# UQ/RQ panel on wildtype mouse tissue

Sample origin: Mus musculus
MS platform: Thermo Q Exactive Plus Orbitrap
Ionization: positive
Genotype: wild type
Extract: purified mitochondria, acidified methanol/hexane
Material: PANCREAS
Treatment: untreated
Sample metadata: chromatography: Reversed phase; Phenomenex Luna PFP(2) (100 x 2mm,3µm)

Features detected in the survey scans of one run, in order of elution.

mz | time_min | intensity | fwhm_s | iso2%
962.575 | 9.73 | 4.8e4 | 1 | -
825.479 | 9.73 | 4.0e4 | 3 | -
896.021 | 9.73 | 2.9e4 | 2 | -
845.997 | 9.73 | 2.7e4 | 2 | -
873.992 | 9.73 | 2.3e4 | 1 | -
907.015 | 9.73 | 2.2e4 | 1 | -
963.573 | 9.73 | 7.5e4 | 4 | -
820.594 | 9.73 | 3.2e4 | 1 | -
888.006 | 9.73 | 3.0e4 | 2 | -
952.541 | 9.73 | 2.9e4 | 4 | -
986.430 | 9.73 | 2.6e4 | 1 | -
802.055 | 9.73 | 2.5e4 | 2 | -
862.007 | 9.73 | 2.4e4 | 1 | -
937.549 | 9.73 | 6.0e4 | 1 | -
883.015 | 9.73 | 3.7e4 | 2 | -
864.993 | 9.73 | 2.7e4 | 2 | -
833.465 | 9.73 | 2.5e4 | 3 | -
847.993 | 9.73 | 2.4e4 | 2 | -
807.447 | 9.73 | 2.4e4 | 5 | -
992.397 | 9.73 | 2.4e4 | 2 | -
988.431 | 9.73 | 2.2e4 | 3 | -
826.047 | 9.73 | 2.2e4 | 3 | -
732.420 | 9.73 | 2.2e4 | 4 | -
884.486 | 9.74 | 6.1e4 | 3 | -
779.578 | 9.74 | 5.3e4 | 5 | -
842.661 | 9.74 | 5.0e4 | 4 | -
798.607 | 9.74 | 4.5e4 | 1 | -
856.983 | 9.74 | 3.9e4 | 2 | -
893.999 | 9.74 | 3.8e4 | 3 | -
824.471 | 9.74 | 3.4e4 | 2 | -
857.984 | 9.74 | 3.4e4 | 3 | 78
965.555 | 9.74 | 3.4e4 | 2 | -
898.009 | 9.74 | 2.8e4 | 2 | -
875.729 | 9.74 | 2.8e4 | 7 | -
990.407 | 9.74 | 2.5e4 | 3 | -
984.433 | 9.74 | 2.2e4 | 1 | -
853.469 | 9.74 | 8.4e4 | 8 | 92
865.480 | 9.74 | 7.6e4 | 2 | 81
857.408 | 9.74 | 7.6e4 | 3 | -
797.592 | 9.74 | 7.1e4 | 9 | -
871.475 | 9.74 | 6.6e4 | 3 | 74
891.488 | 9.74 | 6.4e4 | 2 | -
920.489 | 9.74 | 5.8e4 | 5 | -
905.474 | 9.74 | 5.5e4 | 2 | -
936.548 | 9.74 | 5.3e4 | 4 | -
858.520 | 9.74 | 4.9e4 | 1 | -
880.995 | 9.74 | 4.8e4 | 3 | -
851.997 | 9.74 | 4.2e4 | 1 | -
843.476 | 9.74 | 3.9e4 | 2 | -
879.000 | 9.74 | 3.6e4 | 2 | -
866.986 | 9.74 | 3.6e4 | 1 | -
888.995 | 9.74 | 3.4e4 | 2 | -
779.429 | 9.74 | 3.4e4 | 6 | -
877.996 | 9.74 | 3.2e4 | 2 | -
755.569 | 9.74 | 3.2e4 | 4 | -
872.989 | 9.74 | 3.1e4 | 2 | -
862.999 | 9.74 | 2.9e4 | 3 | -
989.427 | 9.74 | 2.8e4 | 2 | -
816.049 | 9.74 | 2.8e4 | 5 | -
860.998 | 9.74 | 2.7e4 | 2 | -
886.000 | 9.74 | 2.7e4 | 1 | -
848.971 | 9.74 | 2.6e4 | 1 | -
817.038 | 9.74 | 2.5e4 | 4 | -
950.964 | 9.74 | 2.2e4 | 1 | -
632.648 | 9.74 | 2.1e4 | 3 | -
875.487 | 9.74 | 8.5e4 | 3 | 109
885.501 | 9.74 | 8.3e4 | 1 | -
897.489 | 9.74 | 7.0e4 | 7 | 91
868.466 | 9.74 | 6.8e4 | 2 | -
906.496 | 9.74 | 6.8e4 | 2 | -
931.486 | 9.74 | 6.1e4 | 3 | -
921.514 | 9.74 | 5.8e4 | 2 | -
908.513 | 9.74 | 5.2e4 | 3 | -
868.993 | 9.74 | 4.6e4 | 3 | 79
930.483 | 9.74 | 4.5e4 | 2 | -
867.996 | 9.74 | 4.2e4 | 2 | -
892.998 | 9.74 | 4.1e4 | 2 | -
879.987 | 9.74 | 3.8e4 | 1 | -
806.447 | 9.74 | 3.7e4 | 3 | -
855.991 | 9.74 | 3.6e4 | 4 | -
878.990 | 9.74 | 3.3e4 | 1 | -
918.977 | 9.74 | 3.1e4 | 2 | -
890.998 | 9.74 | 3.0e4 | 2 | -
831.993 | 9.74 | 2.7e4 | 1 | -
981.417 | 9.74 | 2.5e4 | 2 | -
839.990 | 9.74 | 2.4e4 | 2 | -
842.480 | 9.74 | 2.3e4 | 2 | -
974.428 | 9.74 | 2.1e4 | 1 | -
928.974 | 9.74 | 2.1e4 | 2 | -
903.503 | 9.74 | 8.2e4 | 6 | -
860.486 | 9.74 | 8.1e4 | 3 | -
856.466 | 9.74 | 6.8e4 | 3 | -
849.468 | 9.74 | 6.1e4 | 12 | -
732.559 | 9.74 | 6.0e4 | 3 | -
859.440 | 9.74 | 5.7e4 | 2 | -
826.469 | 9.74 | 5.1e4 | 1 | -
902.497 | 9.74 | 4.9e4 | 1 | -
882.993 | 9.74 | 4.6e4 | 1 | -
865.988 | 9.74 | 3.6e4 | 1 | -
934.543 | 9.74 | 3.5e4 | 3 | -
820.583 | 9.74 | 2.8e4 | 11 | -
815.056 | 9.74 | 2.6e4 | 2 | -
926.955 | 9.74 | 2.5e4 | 2 | -
802.042 | 9.74 | 2.4e4 | 2 | -
840.988 | 9.74 | 2.2e4 | 1 | -
943.971 | 9.74 | 2.2e4 | 2 | -
851.464 | 9.75 | 8.3e4 | 10 | -
900.514 | 9.75 | 5.6e4 | 3 | -
932.472 | 9.75 | 5.1e4 | 2 | -
829.489 | 9.75 | 4.0e4 | 2 | -
883.983 | 9.75 | 3.0e4 | 1 | -
957.515 | 9.75 | 2.7e4 | 3 | -
743.551 | 9.75 | 2.6e4 | 2 | -
890.471 | 9.75 | 6.1e4 | 1 | -
962.575 | 9.75 | 4.3e4 | 2 | -
912.508 | 9.75 | 4.0e4 | 2 | -
929.440 | 9.75 | 3.5e4 | 2 | -
799.545 | 9.75 | 3.1e4 | 1 | -
627.202 | 9.75 | 2.2e4 | 4 | -
870.461 | 9.75 | 7.3e4 | 4 | -
889.997 | 9.75 | 2.7e4 | 3 | -
804.034 | 9.75 | 2.5e4 | 5 | -
885.992 | 9.75 | 2.4e4 | 2 | -
919.479 | 9.75 | 5.0e4 | 2 | -
716.530 | 9.75 | 3.0e4 | 2 | -
805.576 | 9.75 | 2.3e4 | 1 | -
830.005 | 9.75 | 2.2e4 | 3 | -
774.613 | 9.76 | 6.7e4 | 7 | -
859.522 | 9.76 | 6.3e4 | 1 | -
865.468 | 9.76 | 5.6e4 | 2 | -
828.498 | 9.76 | 5.4e4 | 2 | -
805.447 | 9.76 | 2.9e4 | 2 | -
733.557 | 9.76 | 2.8e4 | 9 | -
649.518 | 9.76 | 2.5e4 | 1 | -
841.007 | 9.76 | 2.5e4 | 2 | -
803.030 | 9.76 | 2.4e4 | 3 | -
892.001 | 9.76 | 2.3e4 | 2 | -
866.656 | 9.76 | 2.1e4 | 3 | -
915.443 | 9.76 | 4.7e4 | 9 | -
913.507 | 9.76 | 4.5e4 | 1 | -
608.385 | 9.76 | 3.0e4 | 3 | -
803.470 | 9.76 | 2.7e4 | 1 | -
927.521 | 9.76 | 6.1e4 | 2 | -
931.468 | 9.76 | 6.0e4 | 4 | -
866.465 | 9.76 | 5.3e4 | 1 | -
938.527 | 9.76 | 3.1e4 | 1 | -
793.680 | 9.76 | 2.7e4 | 1 | -
631.558 | 9.76 | 2.2e4 | 4 | -
884.748 | 9.76 | 2.2e4 | 6 | -
890.485 | 9.76 | 5.1e4 | 1 | -
907.474 | 9.76 | 4.3e4 | 2 | -
829.507 | 9.76 | 3.7e4 | 2 | -
819.611 | 9.76 | 3.0e4 | 1 | -
980.477 | 9.76 | 2.7e4 | 1 | -
879.004 | 9.76 | 2.7e4 | 2 | -
954.485 | 9.76 | 2.6e4 | 2 | -
677.227 | 9.76 | 2.3e4 | 2 | -
916.442 | 9.77 | 7.0e4 | 6 | -
715.513 | 9.77 | 4.5e4 | 7 | -
918.461 | 9.77 | 4.2e4 | 6 | -
935.521 | 9.77 | 3.5e4 | 1 | -
799.540 | 9.77 | 3.0e4 | 6 | -
843.665 | 9.77 | 2.5e4 | 4 | -
886.756 | 9.77 | 2.4e4 | 5 | -
824.613 | 9.77 | 2.1e4 | 2 | -
718.538 | 9.77 | 6.2e4 | 11 | -
795.563 | 9.77 | 4.1e4 | 5 | -
704.553 | 9.77 | 3.9e4 | 11 | -
751.539 | 9.77 | 3.6e4 | 1 | -
860.986 | 9.77 | 2.2e4 | 1 | -
958.502 | 9.77 | 2.2e4 | 2 | -
923.503 | 9.77 | 5.3e4 | 5 | -
874.745 | 9.77 | 4.5e4 | 8 | -
716.529 | 9.77 | 2.9e4 | 6 | -
867.003 | 9.77 | 2.7e4 | 2 | -
758.854 | 9.77 | 2.1e4 | 3 | -
860.515 | 9.78 | 7.4e4 | 1 | -
917.454 | 9.78 | 6.2e4 | 3 | -
828.511 | 9.78 | 5.5e4 | 4 | -
814.672 | 9.78 | 4.7e4 | 6 | -
871.468 | 9.78 | 4.7e4 | 3 | -
982.493 | 9.78 | 4.5e4 | 7 | -
798.614 | 9.78 | 3.9e4 | 5 | -
955.497 | 9.78 | 2.5e4 | 3 | -
892.646 | 9.78 | 7.5e4 | 2 | -
928.576 | 9.78 | 7.0e4 | 7 | -
912.573 | 9.78 | 4.9e4 | 1 | -
619.311 | 9.78 | 4.6e4 | 7 | -
950.538 | 9.78 | 2.9e4 | 2 | -
719.545 | 9.78 | 2.8e4 | 10 | -
958.528 | 9.78 | 2.7e4 | 1 | -
822.587 | 9.78 | 2.7e4 | 5 | -
960.539 | 9.78 | 2.6e4 | 3 | -
610.336 | 9.78 | 2.6e4 | 5 | -
697.482 | 9.78 | 2.2e4 | 3 | -
908.494 | 9.78 | 4.0e4 | 2 | -
743.556 | 9.78 | 2.9e4 | 9 | -
675.497 | 9.78 | 2.3e4 | 5 | -
677.224 | 9.78 | 2.1e4 | 2 | -
861.504 | 9.78 | 7.6e4 | 1 | -
868.451 | 9.78 | 5.2e4 | 5 | -
934.522 | 9.78 | 4.2e4 | 3 | -
913.464 | 9.78 | 4.2e4 | 1 | -
802.479 | 9.78 | 3.7e4 | 3 | -
720.557 | 9.79 | 5.4e4 | 11 | -
949.539 | 9.79 | 3.7e4 | 2 | -
993.431 | 9.79 | 3.2e4 | 2 | -
815.696 | 9.79 | 5.6e4 | 17 | -
971.413 | 9.79 | 4.9e4 | 2 | -
969.403 | 9.79 | 4.9e4 | 1 | -
826.500 | 9.79 | 3.3e4 | 2 | -
963.540 | 9.79 | 2.8e4 | 2 | -
872.642 | 9.79 | 2.7e4 | 2 | -
793.555 | 9.79 | 7.6e4 | 20 | -
875.483 | 9.79 | 7.2e4 | 9 | -
844.456 | 9.79 | 6.4e4 | 5 | -
901.504 | 9.79 | 5.5e4 | 10 | -
857.427 | 9.79 | 4.8e4 | 1 | -
805.572 | 9.79 | 2.9e4 | 2 | -
726.526 | 9.79 | 2.6e4 | 9 | -
991.434 | 9.79 | 2.4e4 | 1 | -
975.425 | 9.79 | 2.3e4 | 1 | -
955.485 | 9.79 | 2.1e4 | 3 | -
917.473 | 9.79 | 5.2e4 | 8 | -
995.431 | 9.79 | 2.6e4 | 2 | -
900.483 | 9.80 | 5.3e4 | 4 | -
968.486 | 9.80 | 4.6e4 | 2 | -
992.496 | 9.80 | 4.0e4 | 3 | -
649.528 | 9.80 | 3.6e4 | 2 | -
965.489 | 9.80 | 3.5e4 | 3 | -
800.652 | 9.80 | 2.8e4 | 4 | -
936.490 | 9.80 | 2.8e4 | 1 | -
966.479 | 9.80 | 5.5e4 | 5 | -
971.423 | 9.80 | 4.3e4 | 2 | 73
964.470 | 9.80 | 3.5e4 | 3 | -
793.678 | 9.80 | 3.4e4 | 1 | -
933.535 | 9.80 | 3.4e4 | 1 | -
920.503 | 9.80 | 3.3e4 | 1 | -
914.443 | 9.80 | 4.4e4 | 10 | -
962.554 | 9.80 | 2.2e4 | 4 | -
655.565 | 9.80 | 8.2e4 | 15 | -
883.451 | 9.80 | 4.7e4 | 3 | -
826.674 | 9.80 | 3.8e4 | 2 | -
921.510 | 9.80 | 3.3e4 | 3 | -
864.609 | 9.81 | 4.1e4 | 3 | -
937.458 | 9.81 | 3.5e4 | 4 | -
922.501 | 9.81 | 2.4e4 | 2 | -
983.482 | 9.81 | 2.2e4 | 7 | -
645.550 | 9.81 | 2.1e4 | 1 | -
892.626 | 9.81 | 7.1e4 | 6 | -
857.403 | 9.81 | 5.4e4 | 5 | -
994.508 | 9.81 | 3.7e4 | 2 | -
616.187 | 9.81 | 3.2e4 | 3 | -
866.611 | 9.81 | 2.3e4 | 7 | -
827.469 | 9.81 | 2.3e4 | 1 | -
656.568 | 9.81 | 4.1e4 | 14 | -
801.667 | 9.81 | 2.1e4 | 20 | -
653.545 | 9.81 | 7.6e4 | 15 | -
877.495 | 9.81 | 5.3e4 | 2 | -
908.500 | 9.81 | 2.6e4 | 4 | -
880.440 | 9.82 | 6.1e4 | 8 | -
792.673 | 9.82 | 5.9e4 | 12 | -
607.561 | 9.82 | 3.4e4 | 15 | -
872.633 | 9.82 | 2.8e4 | 8 | -
939.474 | 9.82 | 8.3e4 | 11 | -
891.467 | 9.82 | 7.3e4 | 12 | -
927.517 | 9.82 | 4.2e4 | 2 | -
803.437 | 9.82 | 4.0e4 | 8 | -
872.473 | 9.82 | 4.3e4 | 8 | -
948.577 | 9.82 | 3.1e4 | 1 | -
633.581 | 9.82 | 2.9e4 | 8 | -
893.646 | 9.82 | 2.8e4 | 13 | -
980.485 | 9.82 | 3.5e4 | 5 | -
924.516 | 9.82 | 2.7e4 | 2 | -
936.485 | 9.82 | 2.6e4 | 1 | -
862.554 | 9.83 | 4.8e4 | 4 | -
602.522 | 9.83 | 3.4e4 | 8 | -
802.473 | 9.83 | 2.3e4 | 3 | -
900.495 | 9.83 | 6.9e4 | 6 | -
935.525 | 9.83 | 2.4e4 | 2 | -
930.460 | 9.83 | 2.4e4 | 1 | -
900.505 | 9.83 | 7.0e4 | 1 | -
866.442 | 9.83 | 5.3e4 | 12 | -
844.612 | 9.83 | 3.7e4 | 14 | -
978.478 | 9.83 | 3.6e4 | 9 | -
907.494 | 9.83 | 2.7e4 | 1 | -
847.623 | 9.83 | 2.3e4 | 10 | -
856.407 | 9.83 | 5.8e4 | 8 | -
864.600 | 9.83 | 4.4e4 | 6 | -
938.470 | 9.83 | 3.0e4 | 1 | -
880.605 | 9.84 | 4.3e4 | 5 | -
903.554 | 9.84 | 4.2e4 | 4 | -
848.641 | 9.84 | 2.3e4 | 12 | -
913.431 | 9.84 | 6.5e4 | 11 | -
843.440 | 9.84 | 2.7e4 | 3 | -
960.569 | 9.84 | 2.9e4 | 5 | -
990.473 | 9.84 | 2.2e4 | 1 | -
884.522 | 9.85 | 3.7e4 | 2 | -
992.484 | 9.85 | 2.3e4 | 2 | -
975.442 | 9.85 | 2.0e4 | 1 | -
876.523 | 9.85 | 8.0e4 | 2 | -
977.466 | 9.85 | 5.6e4 | 8 | -
855.414 | 9.85 | 5.4e4 | 7 | -
842.457 | 9.85 | 4.0e4 | 9 | -
826.688 | 9.86 | 3.6e4 | 6 | -
798.603 | 9.86 | 2.7e4 | 7 | -
842.577 | 9.86 | 5.2e4 | 15 | -
777.549 | 9.86 | 2.4e4 | 1 | -
799.551 | 9.86 | 2.2e4 | 11 | -
886.557 | 9.86 | 6.9e4 | 2 | -
881.475 | 9.86 | 4.4e4 | 2 | -
731.576 | 9.86 | 2.2e4 | 2 | -
934.542 | 9.87 | 3.7e4 | 8 | -
927.514 | 9.87 | 3.5e4 | 1 | -
979.472 | 9.87 | 3.1e4 | 9 | -
929.586 | 9.87 | 2.8e4 | 9 | -
842.432 | 9.87 | 4.4e4 | 2 | -
907.614 | 9.88 | 4.9e4 | 10 | -
867.443 | 9.88 | 2.6e4 | 1 | -
967.495 | 9.88 | 2.2e4 | 1 | -
947.536 | 9.88 | 2.5e4 | 2 | -
870.458 | 9.89 | 2.3e4 | 1 | -
903.565 | 9.89 | 4.5e4 | 9 | -
931.497 | 9.89 | 3.1e4 | 4 | -
645.545 | 9.89 | 2.2e4 | 10 | -
892.632 | 9.89 | 5.1e4 | 2 | -
631.553 | 9.89 | 3.7e4 | 67 | -
818.442 | 9.90 | 2.9e4 | 14 | -
777.553 | 9.90 | 2.2e4 | 3 | -
864.448 | 9.90 | 3.6e4 | 10 | -
774.617 | 9.90 | 3.8e4 | 5 | -
833.587 | 9.90 | 2.9e4 | 2 | -
649.520 | 9.90 | 4.6e4 | 15 | -
826.674 | 9.90 | 2.9e4 | 2 | -
867.449 | 9.90 | 2.8e4 | 3 | -
828.516 | 9.91 | 3.0e4 | 5 | -
946.546 | 9.91 | 2.7e4 | 1 | -
853.470 | 9.91 | 2.4e4 | 1 | -
881.478 | 9.91 | 4.1e4 | 4 | -
800.676 | 9.91 | 2.6e4 | 3 | -
927.528 | 9.91 | 3.0e4 | 8 | -
967.489 | 9.92 | 2.1e4 | 2 | -
933.544 | 9.92 | 2.6e4 | 2 | -
758.217 | 9.92 | 2.6e4 | 8 | -
965.484 | 9.92 | 2.4e4 | 4 | -
793.681 | 9.92 | 2.2e4 | 5 | -
883.500 | 9.93 | 2.6e4 | 2 | -
826.676 | 9.93 | 3.2e4 | 2 | -
896.489 | 9.93 | 2.6e4 | 8 | -
820.598 | 9.93 | 2.3e4 | 1 | -
908.635 | 9.93 | 2.1e4 | 9 | -
862.556 | 9.94 | 4.4e4 | 5 | -
853.472 | 9.94 | 2.5e4 | 2 | -
805.559 | 9.94 | 2.3e4 | 3 | -
800.652 | 9.94 | 2.3e4 | 1 | -
900.518 | 9.94 | 3.7e4 | 3 | -
882.461 | 9.94 | 3.0e4 | 2 | -
866.607 | 9.94 | 2.2e4 | 4 | -
895.492 | 9.94 | 2.1e4 | 4 | -
777.558 | 9.94 | 2.1e4 | 43 | -
880.427 | 9.95 | 3.3e4 | 1 | -
849.470 | 9.95 | 2.5e4 | 3 | -
803.456 | 9.95 | 2.1e4 | 3 | -
907.635 | 9.95 | 5.2e4 | 2 | -
854.407 | 9.95 | 4.4e4 | 3 | -
864.599 | 9.95 | 3.4e4 | 1 | -
826.688 | 9.95 | 2.8e4 | 2 | -
882.618 | 9.95 | 2.1e4 | 6 | -
874.746 | 9.96 | 2.4e4 | 2 | -
872.632 | 9.96 | 2.4e4 | 5 | -
915.458 | 9.96 | 2.2e4 | 5 | -
704.563 | 9.96 | 2.5e4 | 2 | -
886.556 | 9.97 | 6.1e4 | 1 | -
855.427 | 9.97 | 2.2e4 | 3 | -
774.602 | 9.97 | 3.4e4 | 1 | -
800.673 | 9.97 | 2.6e4 | 3 | -
877.568 | 9.98 | 5.0e4 | 8 | -
903.591 | 9.98 | 4.3e4 | 2 | -
913.451 | 9.98 | 3.4e4 | 3 | -
880.623 | 9.98 | 5.7e4 | 7 | -
903.568 | 9.99 | 3.4e4 | 1 | -
913.590 | 9.99 | 2.3e4 | 2 | -
703.561 | 9.99 | 2.5e4 | 3 | -
820.589 | 9.99 | 2.4e4 | 6 | -
883.509 | 10.00 | 3.8e4 | 1 | -
866.458 | 10.00 | 3.2e4 | 6 | -
864.599 | 10.00 | 2.6e4 | 1 | -
916.526 | 10.01 | 5.8e4 | 4 | -
968.563 | 10.01 | 5.3e4 | 3 | -
918.545 | 10.01 | 4.8e4 | 3 | -
940.510 | 10.01 | 3.6e4 | 3 | -
912.579 | 10.01 | 7.1e4 | 7 | -
830.559 | 10.01 | 3.4e4 | 4 | -
787.500 | 10.02 | 8.4e4 | 1 | -
934.572 | 10.02 | 4.9e4 | 2 | -
989.485 | 10.02 | 3.1e4 | 3 | 50
903.499 | 10.02 | 4.6e4 | 1 | -
856.514 | 10.02 | 4.4e4 | 1 | -
929.487 | 10.02 | 3.1e4 | 2 | -
945.506 | 10.02 | 2.2e4 | 2 | -
